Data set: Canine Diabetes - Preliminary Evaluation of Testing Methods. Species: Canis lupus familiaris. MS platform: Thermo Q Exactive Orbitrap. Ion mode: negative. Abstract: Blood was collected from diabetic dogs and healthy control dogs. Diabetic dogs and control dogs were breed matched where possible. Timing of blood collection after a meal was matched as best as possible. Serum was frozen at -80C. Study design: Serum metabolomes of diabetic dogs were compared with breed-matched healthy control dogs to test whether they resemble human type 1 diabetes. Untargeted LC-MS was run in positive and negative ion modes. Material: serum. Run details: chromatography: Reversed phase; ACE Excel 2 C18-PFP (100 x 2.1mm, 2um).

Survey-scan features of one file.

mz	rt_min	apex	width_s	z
175.051	17.03	1.0e5	3	-
202.073	17.03	1.0e5	3	-
213.053	17.03	9.7e4	3	-
201.053	17.03	8.0e4	3	-
212.069	17.03	4.3e4	4	-
194.047	17.04	4.2e5	4	-
180.032	17.04	4.2e5	4	-
166.016	17.04	4.1e5	4	-
183.055	17.04	4.0e5	4	-
160.063	17.04	4.0e5	3	-
105.046	17.04	4.0e5	5	-
94.004	17.04	3.9e5	3	-
93.020	17.04	3.9e5	5	-
148.052	17.04	3.7e5	4	-
171.031	17.04	3.7e5	4	-
183.043	17.04	3.2e5	3	-
80.025	17.04	3.2e5	5	-
171.056	17.04	3.1e5	4	-
146.024	17.04	3.1e5	3	-
185.047	17.04	3.1e5	4	-
125.036	17.04	3.1e5	6	-
135.044	17.04	3.0e5	4	-
160.039	17.04	3.0e5	4	-
183.067	17.04	2.8e5	4	-
160.052	17.04	2.7e5	4	-
211.074	17.04	2.6e5	4	-
94.041	17.04	2.4e5	7	-
97.040	17.04	2.4e5	4	-
156.021	17.04	2.4e5	4	-
183.031	17.04	2.3e5	4	-
209.058	17.04	2.3e5	3	-
175.062	17.04	2.2e5	3	-
138.031	17.04	2.2e5	4	-
148.039	17.04	2.2e5	4	-
171.044	17.04	2.2e5	4	-
159.043	17.04	2.2e5	4	-
186.042	17.04	2.1e5	3	-
164.047	17.04	2.0e5	4	-
195.042	17.04	2.0e5	3	-
208.063	17.04	2.0e5	4	-
192.032	17.04	2.0e5	4	-
200.058	17.04	2.0e5	3	-
187.063	17.04	2.0e5	3	-
162.055	17.04	1.8e5	4	-
146.060	17.04	1.8e5	4	-
82.041	17.04	1.8e5	4	-
136.015	17.04	1.7e5	4	-
198.079	17.04	1.7e5	4	-
184.051	17.04	1.6e5	3	-
198.042	17.04	1.6e5	3	-
169.028	17.04	1.6e5	4	-
77.014	17.04	1.6e5	4	-
169.016	17.04	1.6e5	4	-
173.059	17.04	1.5e5	4	-
195.055	17.04	1.5e5	4	-
181.027	17.04	1.4e5	3	-
223.074	17.04	1.4e5	3	-
191.036	17.04	1.4e5	3	-
207.042	17.04	1.3e5	4	-
162.043	17.04	1.3e5	3	-
221.058	17.04	1.2e5	3	-
210.066	17.04	1.2e5	4	-
148.028	17.04	1.2e5	5	-
167.939	17.04	1.2e5	3	-
148.015	17.04	1.2e5	4	-
210.078	17.04	1.1e5	4	-
177.042	17.04	1.1e5	3	-
173.035	17.04	1.1e5	4	-
160.027	17.04	1.1e5	4	-
196.051	17.04	1.1e5	4	-
174.055	17.04	1.0e5	4	-
194.035	17.04	1.0e5	4	-
82.029	17.04	9.8e4	10	-
193.027	17.04	9.3e4	4	-
189.042	17.04	8.9e4	4	-
208.050	17.04	8.9e4	3	-
109.016	17.04	8.8e4	4	-
176.046	17.04	8.2e4	4	-
212.058	17.04	8.2e4	4	-
152.046	17.04	8.2e4	3	-
199.063	17.04	8.2e4	4	-
193.942	17.04	8.1e4	2	-
175.026	17.04	7.9e4	4	-
218.047	17.04	7.9e4	3	-
236.069	17.04	7.7e4	4	-
233.058	17.04	7.4e4	4	-
222.054	17.04	7.4e4	4	-
185.035	17.04	7.2e4	3	-
173.083	17.04	7.1e4	3	-
210.054	17.04	7.1e4	4	-
201.042	17.04	6.8e4	4	-
209.070	17.04	6.6e4	3	-
196.039	17.04	6.4e4	3	-
160.015	17.04	5.9e4	4	-
96.020	17.04	5.9e4	6	-
209.047	17.04	5.7e4	2	-
198.054	17.04	5.7e4	4	-
219.042	17.04	5.7e4	3	-
185.083	17.04	5.6e4	3	-
210.042	17.04	5.6e4	4	-
224.058	17.04	5.6e4	4	-
187.038	17.04	5.5e4	4	-
191.058	17.04	5.1e4	4	-
100.004	17.04	5.0e4	16	-
224.081	17.04	5.0e4	4	-
203.058	17.04	4.8e4	4	-
220.050	17.04	4.8e4	3	-
187.026	17.04	4.7e4	4	-
137.023	17.04	4.4e4	4	-
214.074	17.04	4.2e4	4	-
199.037	17.04	4.2e4	3	-
211.050	17.04	4.1e4	4	-
164.058	17.04	4.0e4	4	-
208.038	17.04	3.9e4	3	-
235.062	17.04	3.6e4	3	-
151.039	17.04	3.6e4	4	-
175.038	17.04	3.6e4	3	-
221.047	17.04	3.2e4	3	-
121.041	17.05	4.0e5	4	-
156.057	17.05	4.0e5	3	-
111.020	17.05	3.9e5	8	-
96.033	17.05	3.7e5	4	-
179.036	17.05	3.2e5	3	-
166.041	17.05	2.6e5	3	-
135.020	17.05	2.6e5	4	-
140.013	17.05	2.6e5	4	-
137.036	17.05	2.5e5	5	-
126.010	17.05	2.5e5	4	-
153.033	17.05	2.4e5	4	-
153.021	17.05	2.4e5	3	-
108.949	17.05	2.2e5	4	-
152.939	17.05	2.0e5	4	-
152.025	17.05	1.9e5	3	-
96.009	17.05	1.9e5	5	-
206.047	17.05	1.9e5	3	-
193.052	17.05	1.7e5	4	-
193.039	17.05	1.6e5	3	-
197.047	17.05	1.6e5	3	-
168.056	17.05	1.6e5	3	-
182.060	17.05	1.5e5	4	-
181.040	17.05	1.5e5	4	-
139.030	17.05	1.5e5	4	-
162.031	17.05	1.4e5	4	-
164.025	17.05	1.4e5	4	-
168.021	17.05	1.3e5	3	-
195.067	17.05	1.3e5	3	-
152.013	17.05	1.3e5	3	-
180.044	17.05	1.2e5	3	-
179.024	17.05	1.2e5	3	-
174.031	17.05	1.1e5	4	-
101.014	17.05	1.1e5	4	-
178.029	17.05	1.0e5	4	-
235.074	17.05	1.0e5	3	-
166.029	17.05	1.0e5	3	-
137.015	17.05	8.5e4	4	-
186.055	17.05	7.8e4	3	-
171.020	17.05	7.3e4	3	-
195.032	17.05	7.3e4	3	-
163.039	17.05	6.8e4	4	-
194.060	17.05	6.2e4	3	-
151.017	17.05	5.8e4	6	-
178.062	17.05	5.5e4	3	-
222.066	17.05	4.3e4	3	-
162.067	17.05	3.8e4	4	-
78.022	17.06	2.6e5	6	-
138.010	17.06	1.8e5	4	-
98.024	17.06	8.4e4	26	-
76.006	17.06	8.1e4	5	-
111.937	17.06	3.1e4	9	-
85.004	17.07	4.2e5	7	-
80.974	17.07	1.8e5	5	-
112.015	17.07	9.2e4	8	-
133.945	17.07	8.0e4	8	-
82.971	17.07	7.6e4	14	-
100.016	17.07	5.6e4	9	-
147.007	17.07	3.5e4	4	-
112.019	17.07	3.0e4	6	-
162.982	17.09	3.6e4	11	-
87.020	17.10	1.3e5	6	-
114.031	17.10	2.9e4	6	-
74.003	17.13	5.6e4	8	-
115.051	17.14	4.9e4	11	-
197.022	17.22	4.7e4	6	1
83.996	17.31	8.8e4	11	-
